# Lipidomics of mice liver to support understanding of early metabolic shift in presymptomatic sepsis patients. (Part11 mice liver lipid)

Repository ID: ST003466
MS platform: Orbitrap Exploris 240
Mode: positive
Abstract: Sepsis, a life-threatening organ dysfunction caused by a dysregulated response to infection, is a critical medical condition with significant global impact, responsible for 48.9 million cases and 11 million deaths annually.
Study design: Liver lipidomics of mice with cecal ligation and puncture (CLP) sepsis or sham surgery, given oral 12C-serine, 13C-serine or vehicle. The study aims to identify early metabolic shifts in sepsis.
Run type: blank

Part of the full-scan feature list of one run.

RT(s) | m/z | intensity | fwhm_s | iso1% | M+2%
949 | 585.443 | 8.0e4 | 9 | - | -
949 | 762.560 | 7.4e4 | 10 | - | -
949 | 875.696 | 6.7e4 | 11 | - | -
949 | 1042.769 | 7.7e4 | 3 | - | -
949 | 875.987 | 6.1e4 | 8 | - | -
949 | 576.535 | 4.8e4 | 18 | - | -
950 | 1143.369 | 9.3e4 | 3 | 98 | 63
950 | 1142.369 | 7.6e4 | 3 | - | -
950 | 427.267 | 6.3e4 | 19 | - | -
950 | 735.538 | 5.8e4 | 4 | - | -
951 | 682.515 | 5.8e4 | 7 | - | -
951 | 1333.415 | 1.6e5 | 3 | 100 | 75
951 | 1332.416 | 1.1e5 | 3 | - | -
951 | 1318.382 | 9.2e4 | 3 | 126 | 91
951 | 687.506 | 7.7e4 | 14 | - | -
951 | 604.456 | 7.4e4 | 23 | - | -
951 | 836.622 | 7.1e4 | 8 | - | -
952 | 990.284 | 1.3e5 | 3 | 105 | -
952 | 708.723 | 1.0e5 | 9 | - | -
952 | 703.215 | 8.8e4 | 76 | - | -
952 | 714.526 | 8.1e4 | 5 | - | -
952 | 956.210 | 7.7e4 | 26 | - | -
952 | 565.855 | 7.3e4 | 65 | - | -
952 | 819.726 | 6.5e4 | 4 | - | -
952 | 352.898 | 6.4e4 | 44 | - | -
952 | 749.549 | 6.4e4 | 11 | - | -
952 | 305.303 | 6.3e4 | 53 | - | -
952 | 797.663 | 5.3e4 | 7 | - | -
952 | 402.902 | 5.1e4 | 5 | - | -
953 | 658.511 | 1.3e5 | 350 | - | -
953 | 897.665 | 1.1e5 | 15 | 67 | -
953 | 985.231 | 1.0e5 | 14 | - | -
953 | 805.493 | 1.0e5 | 32 | - | -
953 | 752.750 | 9.2e4 | 9 | - | -
953 | 551.345 | 8.0e4 | 18 | - | -
953 | 719.533 | 7.2e4 | 7 | - | -
953 | 759.646 | 7.0e4 | 7 | - | -
953 | 499.816 | 6.3e4 | 7 | - | -
953 | 784.722 | 1.4e5 | 10 | - | -
953 | 754.692 | 1.3e5 | 14 | - | -
953 | 798.262 | 1.2e5 | 5 | - | -
953 | 875.650 | 1.1e5 | 22 | - | -
953 | 818.598 | 8.1e4 | 5 | - | -
953 | 774.732 | 7.9e4 | 9 | - | -
953 | 473.377 | 7.8e4 | 9 | - | -
953 | 469.296 | 7.4e4 | 28 | - | -
953 | 717.441 | 7.2e4 | 69 | - | -
953 | 927.688 | 6.8e4 | 18 | - | -
953 | 848.627 | 6.4e4 | 18 | - | -
953 | 656.494 | 6.2e4 | 51 | - | -
953 | 702.412 | 5.9e4 | 5 | - | -
953 | 656.618 | 5.6e4 | 16 | - | -
954 | 751.556 | 1.1e5 | 9 | - | -
954 | 791.588 | 9.8e4 | 10 | - | -
954 | 663.166 | 8.7e4 | 15 | - | -
954 | 818.722 | 8.6e4 | 7 | - | -
954 | 564.359 | 8.5e4 | 82 | - | -
954 | 212.143 | 8.2e4 | 30 | - | -
954 | 937.571 | 7.3e4 | 32 | - | -
954 | 914.345 | 7.2e4 | 7 | - | -
954 | 659.481 | 6.8e4 | 9 | - | -
954 | 672.491 | 6.8e4 | 18 | - | -
954 | 730.704 | 6.7e4 | 9 | - | -
954 | 823.678 | 5.8e4 | 5 | - | -
954 | 560.871 | 5.7e4 | 43 | - | -
955 | 727.642 | 2.1e5 | 8 | - | -
955 | 811.103 | 1.2e5 | 18 | - | -
955 | 896.770 | 1.1e5 | 7 | 55 | -
955 | 755.696 | 1.0e5 | 6 | - | -
955 | 1006.720 | 9.8e4 | 37 | - | -
955 | 825.605 | 9.5e4 | 5 | - | -
955 | 746.559 | 9.1e4 | 10 | - | -
955 | 743.546 | 8.9e4 | 12 | - | -
955 | 1043.272 | 8.8e4 | 16 | - | -
955 | 377.326 | 8.2e4 | 75 | - | -
955 | 985.728 | 8.1e4 | 28 | - | -
955 | 710.519 | 7.2e4 | 8 | - | -
955 | 1021.700 | 7.1e4 | 12 | - | -
955 | 761.223 | 7.1e4 | 4 | - | -
955 | 453.398 | 6.6e4 | 11 | - | -
955 | 764.894 | 6.6e4 | 11 | - | -
955 | 1024.620 | 5.9e4 | 9 | - | -
955 | 1388.178 | 2.0e5 | 7 | 87 | 54
955 | 770.706 | 1.6e5 | 11 | 52 | -
955 | 780.709 | 1.2e5 | 9 | - | -
955 | 690.500 | 1.1e5 | 18 | - | -
955 | 760.224 | 9.5e4 | 7 | 80 | -
955 | 555.177 | 8.7e4 | 18 | - | -
955 | 713.526 | 7.7e4 | 7 | - | -
955 | 521.829 | 7.4e4 | 29 | - | -
955 | 718.532 | 6.7e4 | 6 | - | -
955 | 889.710 | 6.6e4 | 12 | - | -
955 | 604.455 | 6.3e4 | 14 | - | -
955 | 498.901 | 5.8e4 | 13 | - | -
955 | 379.305 | 5.5e4 | 9 | - | -
955 | 329.005 | 5.5e4 | 9 | - | -
955 | 340.932 | 5.2e4 | 27 | - | -
956 | 779.247 | 1.2e5 | 14 | - | -
956 | 956.210 | 1.0e5 | 9 | - | -
956 | 700.427 | 9.8e4 | 337 | - | -
